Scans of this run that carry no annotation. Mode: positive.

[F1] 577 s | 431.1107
{"masses": [116.968, 134.978, 195.036, 237.083, 431.112],
 "heights": [18, 2, 76, 100, 9]}

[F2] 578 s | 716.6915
{"masses": [59.063, 95.087, 149.132, 184.077, 191.180, 305.014, 552.769, 681.487, 681.613, 681.646, 698.640, 698.673, 716.690],
 "heights": [14, 1, 2, 1, 1, 1, 3, 1, 5, 1, 1, 6, 100]}

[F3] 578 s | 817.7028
{"masses": [59.063, 184.071, 185.069, 185.081, 186.080, 264.236, 517.421, 518.434, 520.448, 520.506, 521.447, 522.446, 544.433, 550.499, 562.504, 599.480, 600.520, 601.538, 603.507, 757.605, 758.550, 759.570, 799.685, 799.799, 800.703, 800.726, 800.762, 817.704],
 "heights": [3, 17, 1, 4, 3, 1, 1, 1, 1, 6, 3, 2, 2, 3, 2, 3, 2, 1, 2, 2, 2, 37, 2, 1, 2, 4, 9, 100]}

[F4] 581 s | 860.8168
{"masses": [59.062, 88.075, 185.077, 195.035, 196.038, 502.510, 545.473, 547.470, 549.490, 561.450, 573.489, 575.504, 577.516, 578.552, 587.473, 601.517, 603.538, 615.502, 629.547, 784.753, 802.664, 802.701, 816.580, 843.635, 843.713, 845.669, 857.986, 860.816],
 "heights": [5, 1, 1, 5, 1, 1, 1, 6, 28, 2, 9, 21, 2, 1, 1, 40, 5, 1, 1, 3, 2, 1, 1, 1, 12, 3, 2, 100]}

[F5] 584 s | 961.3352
{"masses": [59.063, 337.286, 649.507, 649.527, 821.686, 944.791, 961.345],
 "heights": [10, 6, 12, 6, 7, 10, 100]}

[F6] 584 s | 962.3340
{"masses": [59.063, 768.592, 962.333],
 "heights": [11, 7, 100]}

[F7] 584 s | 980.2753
{"masses": [147.064, 221.079, 266.998, 281.052, 295.109, 341.021, 355.067, 355.088, 415.034, 415.055, 429.085, 489.058, 503.103, 503.124, 725.157, 785.622, 786.603, 822.686, 897.664, 898.717, 926.785, 944.789, 944.834, 963.234, 980.279],
 "heights": [2, 6, 2, 8, 2, 4, 7, 1, 4, 1, 18, 2, 10, 5, 2, 1, 3, 1, 1, 2, 2, 1, 2, 3, 100]}

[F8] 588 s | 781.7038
{"masses": [59.063, 475.335, 576.517, 598.499, 722.490, 722.532, 746.622, 764.632, 779.177, 781.700],
 "heights": [13, 1, 1, 2, 2, 1, 2, 1, 1, 100]}

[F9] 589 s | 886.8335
{"masses": [575.503, 577.518, 613.482, 869.721],
 "heights": [100, 15, 4, 21]}

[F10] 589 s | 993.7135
{"masses": [116.969, 184.072, 195.036, 647.503, 648.504, 672.505, 799.676, 823.658, 847.683, 848.674, 848.712, 898.693, 898.736, 931.476, 933.730, 935.763, 975.616, 976.757, 976.820, 990.499],
 "heights": [5, 2, 100, 3, 11, 6, 4, 4, 17, 5, 3, 3, 3, 6, 3, 5, 2, 2, 6, 3]}

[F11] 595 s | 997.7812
{"masses": [184.071, 195.036, 196.040, 429.373, 430.388, 445.371, 899.699, 915.669],
 "heights": [3, 16, 4, 100, 5, 7, 2, 2]}

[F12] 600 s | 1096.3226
{"masses": [59.064, 59.073, 184.076, 195.040, 796.662, 849.705, 850.707, 899.724, 900.758, 901.718, 901.774, 902.709, 1030.818, 1034.618, 1077.907, 1077.954, 1096.330],
 "heights": [3, 1, 1, 7, 1, 3, 2, 1, 1, 2, 1, 2, 1, 2, 1, 2, 100]}

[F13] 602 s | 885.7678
{"masses": [59.063, 573.485, 599.502, 868.723, 882.898, 885.758],
 "heights": [19, 1, 1, 1, 2, 100]}

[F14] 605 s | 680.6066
{"masses": [147.118, 161.134, 295.229, 369.351, 495.258, 551.328, 607.382, 663.449, 663.477, 663.572],
 "heights": [3, 3, 5, 100, 2, 5, 5, 11, 3, 20]}

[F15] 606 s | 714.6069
{"masses": [147.119, 161.133, 175.150, 243.213, 367.338, 369.352, 385.344, 714.606],
 "heights": [3, 4, 2, 3, 11, 100, 8, 42]}

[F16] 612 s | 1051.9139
{"masses": [116.968, 184.073, 195.036, 196.039, 197.040, 633.641, 769.641, 769.664, 795.667, 851.696, 878.715, 901.713, 1000.804, 1000.828, 1016.855, 1033.919, 1048.531, 1051.911],
 "heights": [1, 13, 18, 4, 1, 1, 1, 1, 2, 1, 1, 1, 1, 1, 1, 3, 1, 100]}

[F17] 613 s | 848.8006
{"masses": [263.238, 264.241, 547.473, 548.475, 549.482, 550.491, 551.494, 552.505, 553.511, 573.488, 574.491, 575.496, 576.506, 577.509, 578.520, 579.525, 601.518, 602.522, 603.526, 604.536, 605.538, 813.719, 831.734, 846.037],
 "heights": [4, 3, 18, 56, 84, 98, 100, 6, 6, 19, 67, 91, 60, 72, 4, 6, 12, 46, 62, 2, 3, 7, 36, 4]}

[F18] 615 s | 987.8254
{"masses": [59.063, 133.099, 195.039, 325.211, 547.465, 573.477, 575.507, 601.545, 621.492, 625.503, 877.719, 902.719, 902.742, 904.729, 905.741, 914.773, 927.638, 927.685, 927.729, 928.670, 928.707, 928.767, 929.745, 943.726, 970.833, 970.904, 984.622, 987.812],
 "heights": [5, 1, 1, 2, 1, 1, 2, 1, 1, 3, 2, 4, 2, 2, 15, 1, 1, 22, 7, 1, 7, 1, 1, 4, 1, 1, 1, 100]}

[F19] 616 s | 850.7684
{"masses": [295.064, 314.279, 548.456, 549.482, 550.484, 551.491, 552.494, 553.502, 554.513, 555.516, 574.492, 575.492, 576.498, 577.502, 578.509, 579.510, 579.541, 580.545, 603.521, 603.535, 604.528, 605.526, 799.629, 815.647, 815.747, 817.642, 833.740, 850.763],
 "heights": [1, 1, 1, 4, 6, 10, 8, 9, 4, 2, 2, 6, 11, 11, 6, 4, 1, 1, 1, 1, 4, 3, 2, 3, 1, 1, 7, 100]}

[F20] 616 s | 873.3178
{"masses": [261.222, 263.238, 313.275, 337.273, 573.488, 574.492, 575.501, 576.506, 577.518, 578.522, 599.503, 600.507, 601.519, 602.523, 837.732, 838.738, 855.744, 856.747, 870.961],
 "heights": [2, 6, 3, 3, 28, 17, 100, 46, 14, 9, 70, 39, 19, 13, 3, 4, 23, 32, 2]}

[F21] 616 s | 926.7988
{"masses": [263.237, 265.251, 339.287, 429.374, 430.377, 431.377, 445.373, 446.370, 578.503, 579.535, 599.499, 601.514, 602.524, 603.527, 604.532, 605.526, 625.508, 626.510, 627.526, 628.529, 629.537, 651.529, 881.758, 891.833, 898.789, 908.848, 909.772, 926.798],
 "heights": [2, 2, 2, 2, 5, 3, 2, 1, 2, 2, 13, 14, 2, 8, 2, 2, 2, 2, 3, 3, 3, 2, 10, 2, 2, 1, 6, 100]}

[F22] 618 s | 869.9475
{"masses": [184.074, 259.203, 264.266, 265.265, 495.413, 524.474, 571.465, 572.573, 572.604, 573.493, 574.488, 575.523, 595.468, 595.498, 596.477, 596.510, 597.484, 598.581, 599.510, 811.587, 852.710, 852.810],
 "heights": [11, 10, 13, 6, 4, 18, 14, 100, 17, 10, 14, 33, 29, 5, 15, 19, 29, 15, 15, 71, 64, 12]}

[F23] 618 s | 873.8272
{"masses": [239.238, 243.211, 245.226, 261.222, 262.225, 263.237, 264.241, 313.274, 314.278, 319.263, 337.274, 338.279, 339.290, 340.293, 573.487, 574.490, 575.501, 576.504, 577.517, 578.520, 599.502, 600.505, 601.520, 602.520, 604.538, 838.735, 856.743, 870.968],
 "heights": [3, 3, 3, 8, 4, 8, 4, 7, 4, 2, 4, 2, 5, 3, 37, 57, 79, 100, 40, 56, 67, 93, 20, 41, 5, 17, 91, 8]}

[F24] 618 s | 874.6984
{"masses": [261.222, 262.224, 263.236, 264.241, 313.273, 314.277, 339.288, 340.292, 573.487, 574.491, 575.499, 576.505, 577.509, 578.522, 579.525, 599.502, 600.506, 601.510, 602.522, 603.525, 839.737, 856.748, 857.749, 871.964],
 "heights": [4, 3, 5, 3, 3, 3, 3, 2, 12, 34, 67, 98, 100, 34, 34, 24, 77, 86, 17, 20, 11, 3, 77, 6]}

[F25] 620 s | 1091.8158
{"masses": [116.968, 195.036, 237.083, 903.747, 927.752],
 "heights": [2, 14, 100, 7, 4]}

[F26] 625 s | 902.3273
{"masses": [265.254, 340.289, 577.509, 578.522, 579.523, 580.531, 587.502, 589.519, 596.857, 597.865, 598.873, 599.500, 600.497, 601.518, 602.521, 603.531, 604.537, 605.539, 613.896, 614.897, 626.517, 627.531, 628.532, 866.755, 884.753, 884.790, 885.782, 902.319],
 "heights": [2, 2, 3, 10, 15, 11, 4, 7, 6, 66, 7, 4, 4, 30, 73, 40, 33, 12, 30, 4, 3, 4, 4, 3, 4, 9, 6, 100]}

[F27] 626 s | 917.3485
{"masses": [610.895, 611.880, 612.884, 613.891, 614.896, 914.398, 917.342],
 "heights": [3, 17, 100, 75, 11, 2, 82]}

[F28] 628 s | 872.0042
{"masses": [261.220, 287.244, 369.356, 548.577, 551.509, 572.449, 572.576, 573.485, 574.492, 574.592, 575.501, 576.509, 577.520, 598.487, 598.596, 599.500, 600.502, 600.595, 601.513, 601.538, 854.736, 854.750, 854.806, 854.832, 855.725, 855.748, 855.770, 868.947],
 "heights": [7, 4, 18, 5, 10, 5, 42, 36, 12, 21, 100, 11, 24, 20, 8, 68, 4, 5, 9, 4, 7, 4, 4, 6, 5, 19, 4, 6]}

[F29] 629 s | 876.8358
{"masses": [263.238, 264.241, 265.252, 266.257, 313.275, 314.277, 574.489, 575.502, 576.506, 577.510, 578.521, 579.524, 601.519, 602.522, 603.525, 604.538, 605.540, 841.752, 859.765, 873.978],
 "heights": [4, 4, 3, 2, 2, 2, 2, 37, 83, 100, 81, 81, 32, 85, 96, 9, 11, 6, 34, 5]}

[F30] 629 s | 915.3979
{"masses": [59.063, 609.867, 610.872, 611.879, 612.885, 613.891, 614.892, 912.387],
 "heights": [7, 12, 95, 100, 70, 30, 5, 2]}

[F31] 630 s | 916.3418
{"masses": [59.063, 610.873, 611.878, 612.885, 613.891, 614.895, 913.388, 916.336],
 "heights": [3, 15, 96, 91, 48, 7, 2, 100]}

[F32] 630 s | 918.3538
{"masses": [611.899, 612.886, 613.891, 614.899, 615.899, 915.401, 918.349],
 "heights": [5, 30, 100, 30, 3, 3, 68]}

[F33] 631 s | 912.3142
{"masses": [264.270, 591.536, 606.848, 607.853, 608.860, 609.867, 610.872, 611.878, 612.883, 613.525, 613.890, 614.628, 614.892, 625.521, 894.860, 895.765, 909.379, 912.315],
 "heights": [1, 3, 2, 26, 31, 27, 19, 14, 9, 1, 3, 1, 1, 1, 6, 1, 1, 100]}

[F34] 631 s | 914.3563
{"masses": [608.858, 609.866, 610.873, 611.878, 612.885, 613.889, 614.895, 895.868],
 "heights": [10, 88, 100, 77, 46, 19, 2, 3]}

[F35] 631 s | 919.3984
{"masses": [612.886, 613.891, 614.894, 615.900],
 "heights": [7, 71, 100, 10]}

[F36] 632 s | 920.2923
{"masses": [613.891, 614.895, 615.898, 616.901],
 "heights": [35, 86, 100, 4]}

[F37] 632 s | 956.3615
{"masses": [59.063, 100.113, 614.893, 615.882, 615.906, 762.600, 938.888, 956.359],
 "heights": [6, 2, 1, 1, 1, 1, 1, 100]}

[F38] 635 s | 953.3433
{"masses": [315.271, 339.289, 341.284, 575.505, 577.516, 578.520, 601.515, 602.524, 603.532, 604.536, 605.540, 606.550, 607.557, 628.530, 629.552, 651.532, 652.533, 653.546, 654.553, 655.565, 656.571, 679.567, 680.567, 759.583, 918.791, 935.803, 936.808, 953.336],
 "heights": [9, 8, 5, 11, 19, 10, 6, 5, 62, 36, 5, 4, 4, 4, 8, 6, 5, 100, 68, 20, 14, 31, 24, 5, 5, 33, 58, 4]}

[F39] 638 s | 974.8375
{"masses": [116.107, 267.266, 339.283, 578.523, 601.519, 603.541, 604.527, 627.549, 646.655, 651.561, 651.596, 673.528, 675.554, 677.570, 679.582, 903.813, 915.830, 957.762, 957.818, 974.834],
 "heights": [1, 3, 1, 1, 16, 1, 2, 1, 1, 2, 1, 2, 18, 9, 1, 1, 1, 1, 4, 100]}

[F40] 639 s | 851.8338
{"masses": [239.238, 549.488, 550.492, 551.504, 552.507, 577.520, 578.522, 580.536, 606.554, 834.762, 849.050],
 "heights": [3, 4, 6, 55, 79, 70, 100, 4, 3, 4, 3]}

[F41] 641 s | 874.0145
{"masses": [233.225, 245.220, 252.267, 259.243, 265.257, 287.275, 313.269, 369.353, 573.493, 574.486, 574.575, 574.593, 575.506, 575.530, 576.508, 576.600, 577.520, 578.531, 599.505, 600.508, 601.521, 602.529, 602.542, 815.698, 856.737, 856.767, 856.815, 856.852],
 "heights": [7, 8, 25, 7, 7, 8, 9, 75, 14, 13, 18, 55, 71, 18, 100, 11, 52, 12, 34, 70, 69, 7, 8, 9, 17, 37, 13, 9]}

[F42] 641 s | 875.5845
{"masses": [263.236, 574.487, 575.500, 576.504, 577.517, 578.520, 601.516, 602.519, 603.535, 604.528, 858.755, 872.994],
 "heights": [3, 3, 46, 95, 48, 83, 41, 100, 6, 5, 17, 2]}

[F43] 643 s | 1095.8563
{"masses": [159.118, 195.037, 195.050, 196.040, 237.083, 369.344, 1060.918, 1095.854],
 "heights": [3, 18, 5, 6, 100, 8, 6, 7]}

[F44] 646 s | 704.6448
{"masses": [184.073, 383.368, 687.599, 704.636],
 "heights": [9, 100, 2, 18]}

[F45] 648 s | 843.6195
{"masses": [116.968, 195.036, 587.542, 785.596, 843.623],
 "heights": [4, 100, 2, 3, 23]}

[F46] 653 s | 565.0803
{"masses": [116.968, 195.036, 268.952, 311.000, 329.008, 353.045, 371.055, 565.088],
 "heights": [3, 24, 3, 6, 14, 3, 100, 9]}

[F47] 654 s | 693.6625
{"masses": [147.118, 161.133, 243.211, 369.353, 370.356, 371.360],
 "heights": [3, 3, 2, 74, 100, 2]}

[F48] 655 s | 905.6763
{"masses": [265.254, 575.505, 576.508, 577.521, 578.524, 603.535, 604.538, 605.550, 606.553, 607.568, 608.570, 631.568, 632.571, 888.811, 902.930],
 "heights": [3, 2, 5, 6, 9, 64, 89, 77, 100, 14, 26, 7, 15, 10, 4]}

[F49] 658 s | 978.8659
{"masses": [267.261, 267.275, 339.295, 605.551, 633.590, 649.573, 677.202, 677.575, 677.611, 679.591, 681.563, 783.587, 784.586, 918.605, 925.761, 943.799, 961.846, 978.869],
 "heights": [2, 1, 2, 25, 1, 1, 1, 40, 2, 14, 1, 1, 10, 1, 1, 4, 1, 100]}

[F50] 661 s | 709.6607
{"masses": [59.063, 700.928, 709.659],
 "heights": [45, 1, 100]}

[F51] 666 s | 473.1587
{"masses": [116.968, 134.979, 195.036, 237.083, 279.093, 473.154],
 "heights": [13, 3, 70, 100, 10, 19]}

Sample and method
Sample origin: Homo sapiens
Sample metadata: clinical group: healthy control; method: positive mode QTOF; material: fasted plasma
Project: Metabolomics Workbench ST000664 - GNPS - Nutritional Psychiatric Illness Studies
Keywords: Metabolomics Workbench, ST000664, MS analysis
